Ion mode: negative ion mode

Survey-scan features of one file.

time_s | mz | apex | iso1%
196 | 160.886 | 4.1e0 | -
196 | 575.039 | 3.0e0 | -
197 | 117.928 | 5.1e0 | -
197 | 176.836 | 3.0e0 | -
197 | 134.992 | 9.1e0 | -
198 | 218.860 | 8.1e0 | -
198 | 174.884 | 4.1e0 | -
198 | 395.986 | 4.1e0 | -
198 | 713.201 | 5.6e0 | -
199 | 190.932 | 9.1e0 | -
199 | 101.937 | 3.0e0 | -
200 | 625.156 | 1.1e1 | -
201 | 372.042 | 3.2e1 | -
202 | 492.299 | 1.4e1 | -
203 | 498.103 | 2.3e1 | -
203 | 226.877 | 3.2e1 | -
203 | 594.019 | 3.2e1 | -
203 | 1025.165 | 2.9e1 | -
203 | 152.892 | 2.8e1 | -
203 | 352.032 | 2.3e1 | -
203 | 183.013 | 1.7e1 | -
203 | 115.919 | 1.1e1 | -
204 | 247.835 | 1.3e1 | -
204 | 863.177 | 1.1e1 | -
204 | 1091.036 | 2.9e1 | -
204 | 168.893 | 1.1e1 | -
205 | 597.933 | 2.1e1 | -
205 | 448.397 | 1.3e1 | -
205 | 919.080 | 3.4e1 | -
205 | 517.020 | 3.4e1 | -
205 | 445.037 | 3.0e1 | -
205 | 499.968 | 2.6e1 | -
205 | 568.976 | 1.7e1 | -
205 | 549.966 | 8.9e0 | -
207 | 102.946 | 1.4e1 | -
207 | 311.931 | 1.4e1 | -
209 | 1056.325 | 4.1e0 | -
209 | 206.977 | 1.0e1 | -
210 | 372.050 | 2.7e1 | -
210 | 178.971 | 6.1e0 | -
